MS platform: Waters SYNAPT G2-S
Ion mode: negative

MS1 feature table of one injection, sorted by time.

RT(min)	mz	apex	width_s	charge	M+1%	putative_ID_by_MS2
10.17	459.3278	2.1e3	16	1	34
10.17	817.6457	1.2e3	21	-	-
10.17	463.2899	9.1e2	70	-	-
10.23	291.2003	7.5e5	44	1	13
10.23	283.1108	1.9e3	33	1	16
10.23	359.1878	1.8e3	36	1	22
10.23	345.1723	1.4e3	28	-	-
10.23	846.5346	1.3e3	28	-	-
10.23	505.3338	1.1e3	28	-	-
10.23	842.5572	1.1e3	28	-	-
10.23	377.1618	1.0e3	20	-	-
10.31	457.1863	1.1e3	28	-	-
10.36	797.6561	3.5e3	28	1	59
10.36	784.4941	2.1e3	16	1	69
10.36	834.5098	1.4e3	25	-	-
10.44	822.5311	4.4e3	20	1	55	PC 36:6, C44H76NO8P [M+HCOO]-
10.44	734.4782	1.4e3	23	-	-
10.44	419.2115	1.2e3	33	1	27
10.50	848.5460	2.1e4	16	1	52
10.50	788.5261	3.3e3	28	-	-
10.50	434.2371	2.3e3	20	1	32
10.50	779.5075	1.3e3	56	-	-
10.56	814.5392	5.8e3	12	1	11
10.56	664.5904	2.1e3	23	1	58
10.64	432.2220	1.1e4	20	1	27
10.64	760.4932	8.0e3	16	1	44	C43H71NO8P-
10.64	690.6054	4.1e3	12	-	-
10.64	831.6614	3.9e3	23	1	54
10.64	798.5299	2.5e3	16	1	34
10.64	771.6405	1.6e3	20	1	50
10.69	786.5097	5.8e3	16	1	54
10.69	836.5463	4.3e3	16	1	55
10.69	307.1948	2.0e3	20	1	19
10.69	337.1850	1.9e3	36	-	-
10.69	598.9246	1.5e3	20	-	-
10.69	349.2057	9.1e2	24	-	-
10.77	824.5462	3.4e4	16	1	43
10.77	386.2376	1.1e4	21	1	23
10.77	764.5247	6.2e3	16	1	54
10.77	410.2377	4.1e3	21	1	26
10.83	800.5463	1.5e4	24	1	52	PC 34:3, C42H78NO8P [M+HCOO]-
10.83	455.1887	2.8e3	31	1	23
10.83	740.5250	2.6e3	20	1	56
10.83	774.5301	1.9e3	21	-	-
10.96	790.5394	5.6e3	39	1	50
10.96	736.4940	4.3e3	20	1	51	PE 36:5, C41H72NO8P [M-H]-
11.02	409.2638	6.0e3	31	1	24
11.02	816.5549	1.3e3	36	1	57
11.02	422.1528	9.9e2	20	-	-
11.02	422.1381	9.8e2	23	2	35
11.10	421.2279	4.2e6	16	1	22
11.10	353.2011	2.1e4	20	1	17
11.10	422.1314	3.2e3	28	-	-
11.10	422.0562	2.4e3	16	-	-
11.10	422.0410	2.2e3	16	-	-
11.10	421.9418	2.1e3	20	-	-
11.10	421.9870	1.5e3	16	-	-
11.10	422.0716	1.3e3	16	1	31
11.10	421.8861	1.2e3	20	-	-
11.10	421.7849	1.2e3	16	-	-
11.10	421.8582	1.1e3	13	-	-
11.10	291.0898	1.1e3	13	-	-
11.10	422.1707	9.4e2	20	-	-
11.16	826.5622	2.3e4	12	1	53
11.16	766.5425	3.6e3	16	1	55
11.16	422.0041	7.9e2	24	-	-
11.29	762.5096	4.2e4	23	1	41	PE 38:6, C43H74NO8P [M-H]-
11.29	788.5256	1.1e4	20	1	52	C45H76NO8P [M-H]-
11.29	765.5098	1.5e3	92	-	-
11.37	802.5622	3.0e4	12	1	39
11.37	742.5417	4.9e3	12	1	31
11.43	349.2421	6.7e3	41	1	26
11.43	746.5147	1.5e3	15	1	47
11.43	792.5566	1.1e3	31	-	-
11.43	768.5516	9.4e2	33	1	70
11.49	828.5778	9.7e3	15	1	44
11.49	781.5238	6.8e3	75	1	30
11.49	678.6064	9.9e2	12	-	-
11.49	840.5778	8.5e2	15	-	-
11.56	293.1796	8.9e4	28	1	15	C14H29O4S-
11.56	694.6366	1.6e4	16	1	44
11.56	818.5731	2.0e3	33	-	-
11.56	453.2891	1.1e3	12	1	47
11.56	455.1885	1.1e3	20	-	-
11.62	764.5250	2.6e4	21	1	46	PE 38:5, C43H76NO8P [M-H]-
11.62	738.5097	2.1e4	20	1	41	C41H74NO8P [M-H]-
11.62	684.6080	2.0e3	13	-	-
11.62	776.5246	9.2e2	16	1	48
11.70	325.1847	3.2e5	16	1	16
11.70	291.2003	1.1e5	20	1	14
11.70	397.2269	9.8e3	16	1	15
11.70	183.0124	2.2e3	24	-	-
11.70	323.1894	8.4e2	20	-	-
11.76	714.5099	9.4e3	28	1	37	PE 34:2, C39H74NO8P [M-H]-
11.76	453.2908	2.2e3	20	1	25
11.76	816.5786	1.8e3	12	1	62
11.76	467.3066	1.1e3	33	-	-
11.76	748.5302	7.8e2	20	1	64
11.89	804.5206	2.3e4	99	1	50	C45H75NO9P-
11.89	780.5202	1.5e4	72	-	-
